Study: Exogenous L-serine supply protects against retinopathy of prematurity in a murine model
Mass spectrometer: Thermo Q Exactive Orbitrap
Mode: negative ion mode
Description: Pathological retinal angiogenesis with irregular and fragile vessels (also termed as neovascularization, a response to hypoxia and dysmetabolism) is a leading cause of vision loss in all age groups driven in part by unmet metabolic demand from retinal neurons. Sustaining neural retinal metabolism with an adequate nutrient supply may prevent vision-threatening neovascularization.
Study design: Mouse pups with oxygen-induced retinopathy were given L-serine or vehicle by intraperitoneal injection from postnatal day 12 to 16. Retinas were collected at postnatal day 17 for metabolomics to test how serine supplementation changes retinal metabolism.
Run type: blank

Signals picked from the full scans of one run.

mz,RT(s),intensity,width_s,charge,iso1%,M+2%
204.0957,134,1.0e4,24,-,-,-
183.0297,134,9.3e3,8,-,-,-
172.0865,134,8.9e3,9,-,-,-
96.0190,135,2.0e4,76,-,-,-
88.4900,135,1.8e4,51,-,-,-
193.1079,135,8.9e3,11,-,-,-
248.1139,137,1.3e4,20,-,-,-
153.0766,137,1.2e4,34,-,-,-
103.0288,138,1.9e4,62,-,-,-
126.0658,138,1.7e4,45,-,-,-
132.0302,138,1.6e4,74,-,-,-
271.0937,138,1.6e4,20,-,-,-
309.1204,138,1.4e4,12,-,-,-
273.1093,138,1.3e4,43,-,-,-
232.1190,138,1.3e4,41,-,-,-
83.0373,139,1.6e4,49,-,-,-
238.1084,139,1.6e4,54,-,-,-
271.1300,139,1.2e4,38,-,-,-
186.0850,139,1.2e4,20,-,-,-
337.1831,139,1.0e4,12,-,-,-
150.0405,139,8.5e3,17,-,-,-
82.9528,141,1.4e4,29,-,-,-
203.8329,142,1.2e4,31,-,-,-
209.0566,143,1.3e4,36,-,-,-
112.9840,143,1.1e4,8,-,-,-
153.0291,145,3.4e4,13,-,-,-
167.0559,145,3.3e4,80,-,-,-
168.0398,145,3.2e4,9,-,-,-
112.0138,145,2.9e4,16,-,-,-
181.0716,145,2.7e4,21,-,-,-
141.0289,145,2.5e4,13,-,-,-
85.0030,145,2.2e4,69,-,-,-
155.0446,145,2.2e4,9,-,-,-
121.0029,145,1.8e4,33,-,-,-
93.0194,145,1.8e4,24,-,-,-
162.0406,145,1.6e4,31,-,-,-
231.0873,145,1.5e4,29,-,-,-
87.0074,145,9.3e3,14,-,-,-
189.0403,146,1.9e4,89,-,-,-
103.0387,146,1.1e4,13,-,-,-
161.0533,146,9.1e3,13,-,-,-
83.0374,147,1.9e4,46,-,-,-
284.1253,147,1.8e4,31,-,-,-
97.0506,147,1.7e4,16,-,-,-
156.0300,147,1.4e4,21,-,-,-
183.0297,147,1.3e4,16,-,-,-
132.0319,147,1.2e4,9,-,-,-
293.1255,147,1.0e4,14,-,-,-
221.1029,147,1.0e4,8,-,-,-
327.1897,148,1.1e4,12,-,-,-
194.0920,148,9.3e3,16,-,-,-
159.0490,148,8.5e3,34,-,-,-
84.7083,150,2.1e4,20,-,-,-
148.0864,150,1.6e4,47,-,-,-
574.9038,150,1.2e4,9,-,-,-
176.9278,150,8.9e3,9,-,-,-
83.0102,151,1.6e4,17,-,-,-
120.0315,151,1.6e4,10,-,-,-
94.9964,151,1.5e4,16,-,-,-
299.1474,151,1.4e4,25,-,-,-
305.1255,151,1.0e4,13,-,-,-
202.0800,151,8.9e3,9,-,-,-
204.0512,152,1.3e4,26,-,-,-
150.9963,152,1.3e4,78,-,-,-
258.1097,152,1.2e4,5,-,-,-
313.1740,152,1.2e4,20,-,-,-
353.9541,152,1.2e4,13,-,-,-
294.1097,152,1.1e4,12,-,-,-
233.9229,152,1.1e4,31,-,-,-
221.0292,152,1.1e4,11,-,-,-
254.2193,152,9.5e3,20,-,-,-
134.0456,154,3.1e4,20,-,-,-
256.1189,154,1.4e4,12,-,-,-
462.3078,154,1.2e4,9,-,-,-
238.0719,154,9.8e3,7,-,-,-
117.9272,154,8.9e3,23,-,-,-
139.0055,155,1.3e4,27,-,-,-
178.9822,155,1.1e4,17,-,-,-
139.0691,155,1.1e4,24,-,-,-
323.1673,156,1.6e4,30,-,-,-
134.9716,156,1.6e4,19,-,-,-
185.0646,156,1.3e4,15,-,-,-
188.0643,156,1.3e4,41,-,-,-
396.8635,156,1.2e4,12,-,-,-
265.1195,156,1.2e4,23,-,-,-
162.0850,156,1.2e4,8,-,-,-
198.0406,156,9.7e3,9,-,-,-
157.3132,156,9.6e3,8,-,-,-
211.0974,158,7.9e3,15,-,-,-
245.0777,159,9.3e3,8,-,-,-
134.0455,160,2.7e4,10,-,-,-
263.1036,160,1.2e4,16,-,-,-
156.9426,162,1.4e4,15,-,-,-
168.0551,162,7.9e3,11,-,-,-
82.0478,163,1.1e4,38,-,-,-
161.0534,165,1.0e4,8,-,-,-
293.1781,166,1.6e4,14,-,-,-
294.1094,166,1.2e4,19,-,-,-
684.1943,166,1.0e4,8,-,-,-
235.9523,166,9.6e3,11,-,-,-
216.0511,166,7.7e3,10,-,-,-
221.1030,167,1.1e4,18,-,-,-
276.0989,167,7.9e3,15,-,-,-
215.0753,169,1.1e4,16,-,-,-
906.1284,169,1.1e4,7,-,-,-
574.9118,169,1.0e4,8,-,-,-
146.0474,169,1.0e4,10,-,-,-
242.0783,169,9.7e3,11,-,-,-
278.1782,170,2.6e4,8,-,-,-
100.9843,171,9.3e3,17,-,-,-
225.1846,173,1.9e4,18,-,-,-
136.8616,173,1.3e4,20,-,-,-
255.1580,173,1.1e4,29,-,-,-
248.1140,173,1.1e4,14,-,-,-
215.9691,174,3.3e4,9,-,-,-
297.2422,174,2.9e4,9,-,-,-
447.1328,176,3.2e4,7,-,-,-
299.2004,176,2.4e4,9,-,-,-
301.2161,176,2.1e4,7,-,-,-
248.9574,176,2.0e4,15,-,-,-
134.8633,176,1.9e4,25,-,-,-
313.0771,176,1.7e4,9,-,-,-
204.9333,176,1.5e4,32,-,-,-
112.9841,176,1.5e4,14,-,-,-
153.0766,176,1.3e4,10,-,-,-
91.0126,176,1.1e4,66,-,-,-
163.1113,177,3.4e4,10,-,-,-
253.0832,177,3.2e4,9,-,-,-
208.9260,177,2.8e4,19,-,-,-
277.0003,177,2.6e4,14,-,-,-
297.0459,177,2.5e4,7,-,-,-
240.0579,177,2.5e4,6,-,-,-
224.0265,177,2.5e4,10,-,-,-
449.1486,177,1.9e4,6,-,-,-
99.0009,177,1.6e4,9,-,-,-
107.0599,177,1.6e4,61,-,-,-
227.0924,177,1.6e4,18,-,-,-
254.1034,177,1.5e4,36,-,-,-
217.0910,177,1.4e4,52,-,-,-
143.0474,177,1.3e4,10,-,-,-
263.1038,177,1.2e4,24,-,-,-
162.0407,177,1.0e4,9,-,-,-
467.1394,179,3.0e4,11,-,-,-
295.1538,179,2.6e4,9,-,-,-
271.2266,179,2.3e4,8,-,-,-
207.1376,179,2.2e4,7,-,-,-
249.1484,179,2.1e4,17,-,-,-
96.9343,179,2.0e4,16,-,-,-
223.7968,179,1.9e4,26,-,-,-
307.1538,179,1.9e4,8,-,-,-
225.0239,179,1.9e4,9,-,-,-
221.7992,179,1.8e4,22,-,-,-
69.9181,179,1.7e4,28,-,-,-
88.4898,179,1.6e4,6,-,-,-
319.1536,179,1.5e4,8,-,-,-
78.3544,179,1.1e4,75,-,-,-
135.9881,180,3.0e4,14,-,-,-
162.0293,180,2.2e4,48,-,-,-
129.0317,180,1.1e4,16,-,-,-
231.0872,180,1.1e4,15,-,-,-
317.2111,180,1.1e4,6,-,-,-
134.0054,182,1.8e4,8,-,-,-
246.9339,183,3.0e4,7,-,-,-
299.0250,183,2.1e4,6,-,-,-
78.3846,183,2.0e4,38,-,-,-
166.9770,183,2.0e4,5,-,-,-
138.0181,183,1.6e4,8,-,-,-
358.8986,184,1.6e4,7,-,-,-
127.8958,184,1.0e4,9,-,-,-
261.0479,186,3.1e4,6,-,-,-
351.9787,186,2.5e4,6,-,-,-
134.0455,186,2.4e4,14,-,-,-
187.1324,186,2.3e4,9,-,-,-
83.0431,186,1.5e4,20,-,-,-
230.0670,186,1.3e4,5,-,-,-
103.0387,186,1.2e4,26,-,-,-
78.3853,187,2.0e4,42,-,-,-
132.9278,187,1.8e4,32,-,-,-
574.9164,187,1.4e4,5,-,-,-
239.0673,187,1.1e4,5,-,-,-
150.0075,188,2.4e4,6,-,-,-
173.0234,188,2.1e4,5,-,-,-
100.6812,188,1.7e4,26,-,-,-
203.0753,188,1.5e4,24,-,-,-
69.9175,188,1.5e4,65,-,-,-
906.1301,188,1.4e4,18,-,-,-
88.4892,188,1.3e4,38,-,-,-
135.9695,188,1.3e4,18,-,-,-
187.2174,188,1.0e4,27,-,-,-
208.0614,190,2.3e4,20,-,-,-
143.0811,190,1.8e4,45,-,-,-
173.1167,190,1.8e4,5,-,-,-
153.0653,190,1.7e4,75,-,-,-
213.1482,190,1.7e4,9,-,-,-
88.4893,190,1.6e4,50,-,-,-
251.9939,190,1.6e4,49,-,-,-
100.6812,190,1.3e4,29,-,-,-
188.0643,190,1.3e4,10,-,-,-
109.0599,190,1.2e4,26,-,-,-
273.1093,190,1.2e4,15,-,-,-
